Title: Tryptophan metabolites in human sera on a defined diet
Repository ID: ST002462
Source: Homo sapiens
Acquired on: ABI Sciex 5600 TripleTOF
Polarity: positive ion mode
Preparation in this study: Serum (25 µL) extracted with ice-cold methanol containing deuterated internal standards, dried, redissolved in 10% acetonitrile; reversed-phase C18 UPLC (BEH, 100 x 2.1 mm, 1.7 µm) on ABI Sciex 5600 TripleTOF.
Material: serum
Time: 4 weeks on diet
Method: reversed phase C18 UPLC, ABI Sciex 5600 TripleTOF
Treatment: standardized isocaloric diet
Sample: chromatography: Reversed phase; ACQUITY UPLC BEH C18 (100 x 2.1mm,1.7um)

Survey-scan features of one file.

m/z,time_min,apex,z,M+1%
192.053,2.15,4.0e2,-,-
124.977,2.15,3.3e2,-,-
140.106,2.15,3.3e2,-,-
173.097,2.15,3.0e2,-,-
126.977,2.15,2.8e2,-,-
98.992,2.15,2.6e2,-,-
146.041,2.15,2.6e2,-,-
99.977,2.15,2.2e2,-,-
114.982,2.15,2.2e2,-,-
369.397,2.15,2.0e2,-,-
122.975,2.15,1.9e2,-,-
215.039,2.15,1.8e2,-,-
167.073,2.15,1.8e2,-,-
145.968,2.15,1.8e2,-,-
160.112,2.15,1.8e2,-,-
156.982,2.15,1.7e2,-,-
151.126,2.15,1.7e2,-,-
100.965,2.15,1.5e2,-,-
154.102,2.15,1.5e2,-,-
384.345,2.15,1.4e2,-,-
239.262,2.15,1.4e2,-,-
101.973,2.15,1.2e2,-,-
367.343,2.15,1.2e2,-,-
172.114,2.15,1.1e2,-,-
202.972,2.15,1.1e2,-,-
140.003,2.15,1.1e2,-,-
290.168,2.15,1.0e2,-,-
355.112,2.15,1.0e2,-,-
170.098,2.15,9.9e1,-,-
155.195,2.15,9.5e1,-,-
185.003,2.15,9.3e1,-,-
116.081,2.15,9.1e1,-,-
172.151,2.15,9.0e1,-,-
191.130,2.15,7.9e1,-,-
99.125,2.15,7.3e1,-,-
107.094,2.15,7.1e1,-,-
102.021,2.15,7.0e1,-,-
190.008,2.15,6.3e1,-,-
170.136,2.15,6.0e1,-,-
155.019,2.19,3.5e2,-,-
128.962,2.19,2.3e2,-,-
59.052,2.19,2.0e2,-,-
128.079,2.19,1.8e2,-,-
175.994,2.19,1.8e2,-,-
201.978,2.19,1.4e2,-,-
153.002,2.19,1.4e2,-,-
73.950,2.19,9.9e1,-,-
200.976,2.19,7.0e1,-,-
227.163,2.19,4.7e1,-,-
130.085,2.19,4.3e1,-,-
68.999,2.19,4.3e1,-,-
119.718,2.23,5.3e2,-,-
165.584,2.23,3.9e2,-,-
93.078,2.23,3.7e2,-,-
79.060,2.23,3.4e2,-,-
91.061,2.23,2.4e2,-,-
118.076,2.23,2.2e2,-,-
183.133,2.23,1.5e2,-,-
61.013,2.23,1.4e2,-,-
152.086,2.23,1.3e2,-,-
105.079,2.23,1.1e2,-,-
139.053,2.23,9.4e1,-,-
182.099,2.23,8.3e1,-,-
194.100,2.23,8.0e1,-,-
175.027,2.26,2.5e2,-,-
77.043,2.26,2.0e2,-,-
148.089,2.26,1.7e2,-,-
77.019,2.26,1.1e2,-,-
101.068,2.38,2.8e2,-,-
86.103,2.42,8.2e1,-,-
141.067,2.42,7.5e1,-,-
243.112,2.46,4.2e2,-,-
139.089,2.46,2.8e2,-,-
142.100,2.46,2.2e2,-,-
279.166,2.46,2.1e2,-,-
128.079,2.46,1.3e2,-,-
171.096,2.46,1.0e2,-,-
111.091,2.46,1.0e2,-,-
354.364,2.46,8.7e1,-,-
144.973,2.46,8.6e1,-,-
108.054,2.46,8.1e1,-,-
119.098,2.46,6.1e1,-,-
262.886,2.46,5.4e1,-,-
184.903,2.46,4.9e1,-,-
123.128,2.46,4.2e1,-,-
163.055,2.46,4.0e1,-,-
223.131,2.49,5.1e2,-,-
143.972,2.49,4.1e2,-,-
216.055,2.49,2.4e2,-,-
129.066,2.49,1.9e2,-,-
211.080,2.49,1.6e2,-,-
123.091,2.49,1.5e2,-,-
101.973,2.49,1.5e2,-,-
153.072,2.49,1.3e2,-,-
135.939,2.49,1.2e2,-,-
182.100,2.49,1.1e2,-,-
223.931,2.49,1.1e2,-,-
125.071,2.49,1.1e2,-,-
197.111,2.49,1.0e2,-,-
367.342,2.49,1.0e2,-,-
